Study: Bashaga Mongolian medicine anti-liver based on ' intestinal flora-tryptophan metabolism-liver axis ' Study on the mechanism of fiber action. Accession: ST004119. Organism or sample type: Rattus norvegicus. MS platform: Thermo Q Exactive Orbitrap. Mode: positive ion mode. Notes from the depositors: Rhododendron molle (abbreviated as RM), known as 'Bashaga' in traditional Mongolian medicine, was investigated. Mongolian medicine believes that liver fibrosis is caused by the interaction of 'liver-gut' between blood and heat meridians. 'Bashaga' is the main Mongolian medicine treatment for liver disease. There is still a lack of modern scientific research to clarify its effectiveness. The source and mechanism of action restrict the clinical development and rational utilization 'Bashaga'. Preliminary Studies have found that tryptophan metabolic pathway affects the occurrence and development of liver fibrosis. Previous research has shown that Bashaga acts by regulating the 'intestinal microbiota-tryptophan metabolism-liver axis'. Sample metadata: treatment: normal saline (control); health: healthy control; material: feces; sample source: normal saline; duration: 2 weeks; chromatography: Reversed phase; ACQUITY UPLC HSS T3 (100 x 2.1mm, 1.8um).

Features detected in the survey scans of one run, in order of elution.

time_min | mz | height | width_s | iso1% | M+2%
4.10 | 363.3008 | 1.4e6 | 11 | 21 | -
4.10 | 367.3322 | 1.3e6 | 7 | - | -
4.10 | 214.2532 | 1.1e6 | 7 | - | -
4.10 | 195.1385 | 1.1e6 | 9 | - | -
4.10 | 277.1438 | 9.0e5 | 9 | - | -
4.10 | 351.2157 | 8.8e5 | 11 | 22 | -
4.10 | 339.2533 | 7.9e5 | 9 | - | -
4.10 | 355.2473 | 7.8e5 | 9 | - | -
4.10 | 135.1171 | 7.7e5 | 9 | - | -
4.10 | 414.3219 | 7.1e5 | 7 | - | -
4.10 | 416.2467 | 5.7e5 | 11 | - | -
4.10 | 149.0964 | 5.1e5 | 11 | - | -
4.10 | 397.2568 | 5.0e5 | 9 | - | -
4.10 | 245.1538 | 4.8e5 | 9 | - | -
4.10 | 415.3213 | 4.4e5 | 31 | - | -
4.10 | 547.3610 | 3.7e5 | 16 | - | -
4.10 | 199.9758 | 3.7e5 | 9 | - | -
4.10 | 417.2256 | 3.4e5 | 11 | - | -
4.10 | 433.3319 | 3.3e5 | 9 | - | -
4.10 | 471.3472 | 3.2e5 | 11 | - | -
4.10 | 277.1802 | 2.8e5 | 59 | - | -
4.10 | 359.2219 | 2.7e5 | 11 | - | -
4.10 | 361.2380 | 2.6e5 | 9 | - | -
4.10 | 421.2587 | 2.6e5 | 9 | - | -
4.10 | 412.2341 | 2.5e5 | 13 | - | -
4.10 | 180.9902 | 2.2e5 | 13 | - | -
4.10 | 501.3207 | 2.1e5 | 11 | - | -
4.10 | 489.3577 | 1.7e5 | 9 | - | -
4.10 | 179.1434 | 1.6e5 | 24 | - | -
4.10 | 236.1730 | 1.6e5 | 42 | - | -
4.10 | 121.0652 | 1.5e5 | 24 | - | -
4.10 | 503.3003 | 1.5e5 | 26 | - | -
4.10 | 269.1902 | 1.5e5 | 11 | - | -
4.10 | 261.1851 | 1.4e5 | 40 | - | -
4.10 | 285.1853 | 1.4e5 | 20 | - | -
4.10 | 323.2219 | 1.4e5 | 37 | - | -
4.10 | 187.1485 | 1.3e5 | 37 | - | -
4.10 | 343.2270 | 1.3e5 | 22 | - | -
4.10 | 175.1121 | 1.2e5 | 48 | - | -
4.10 | 335.1852 | 1.2e5 | 13 | - | -
4.10 | 485.2882 | 1.2e5 | 26 | - | -
4.10 | 153.1277 | 1.2e5 | 26 | - | -
4.10 | 428.2874 | 1.2e5 | 18 | - | -
4.10 | 459.2728 | 1.1e5 | 18 | - | -
4.14 | 112.5201 | 1.9e5 | 35 | - | -
4.18 | 150.0916 | 2.7e5 | 15 | - | -
4.18 | 186.9565 | 1.0e5 | 18 | - | -
4.21 | 347.3060 | 6.7e5 | 9 | - | -
4.21 | 302.2329 | 4.5e5 | 7 | - | -
4.25 | 353.2305 | 5.5e5 | 9 | - | -
4.25 | 379.2464 | 2.6e5 | 11 | - | -
4.25 | 140.0820 | 2.2e5 | 20 | - | -
4.25 | 113.0714 | 1.6e5 | 20 | - | -
4.25 | 147.0442 | 1.5e5 | 15 | - | -
4.25 | 122.0717 | 1.1e5 | 11 | - | -
4.25 | 423.2901 | 8.7e4 | 61 | - | -
4.25 | 179.0705 | 8.5e4 | 15 | - | -
4.29 | 285.6645 | 1.5e6 | 9 | 31 | -
4.29 | 249.1851 | 1.5e6 | 9 | - | -
4.29 | 293.6507 | 1.1e6 | 11 | 31 | -
4.29 | 383.3272 | 7.9e5 | 13 | - | -
4.29 | 365.3166 | 7.3e5 | 13 | 23 | -
4.29 | 267.1956 | 7.2e5 | 9 | - | -
4.29 | 123.0444 | 5.2e5 | 9 | - | -
4.29 | 333.2426 | 5.0e5 | 15 | - | -
4.29 | 267.1592 | 5.0e5 | 11 | - | -
4.29 | 295.6484 | 4.0e5 | 9 | - | -
4.29 | 325.1998 | 3.9e5 | 13 | - | -
4.29 | 285.2061 | 3.6e5 | 9 | - | -
4.29 | 147.1170 | 3.4e5 | 15 | - | -
4.29 | 133.0651 | 3.1e5 | 13 | - | -
4.29 | 123.0795 | 2.7e5 | 9 | - | -
4.29 | 165.1277 | 2.3e5 | 13 | - | -
4.29 | 229.0399 | 2.2e5 | 9 | - | -
4.29 | 491.3360 | 1.9e5 | 22 | - | -
4.29 | 107.0497 | 1.7e5 | 9 | - | -
4.29 | 112.0510 | 1.4e5 | 20 | - | -
4.29 | 115.0506 | 1.4e5 | 26 | - | -
4.29 | 270.0664 | 1.3e5 | 11 | - | -
4.29 | 105.0704 | 1.2e5 | 13 | - | -
4.29 | 231.1383 | 1.2e5 | 15 | - | -
4.29 | 191.1434 | 1.0e5 | 29 | - | -
4.29 | 157.1016 | 9.8e4 | 13 | - | -
4.33 | 281.1174 | 1.6e6 | 7 | - | -
4.33 | 337.2527 | 1.1e6 | 9 | - | -
4.33 | 294.6509 | 6.9e5 | 9 | 41 | -
4.33 | 277.1437 | 5.9e5 | 9 | - | -
4.33 | 207.0653 | 2.3e5 | 11 | - | -
4.33 | 313.2164 | 1.8e5 | 11 | - | -
4.33 | 550.2460 | 1.8e5 | 9 | - | -
4.36 | 437.3016 | 7.5e5 | 11 | - | -
4.36 | 429.1182 | 6.6e5 | 9 | - | -
4.36 | 395.2912 | 5.8e5 | 15 | - | -
4.36 | 443.3164 | 3.3e5 | 13 | 34 | -
4.36 | 260.2587 | 2.9e5 | 9 | - | -
4.36 | 149.0600 | 1.2e5 | 33 | - | -
4.40 | 230.2481 | 1.3e6 | 7 | - | -
4.40 | 290.2691 | 9.7e5 | 7 | - | -
4.40 | 427.2669 | 8.6e5 | 9 | - | -
4.40 | 209.0811 | 7.7e5 | 9 | - | -
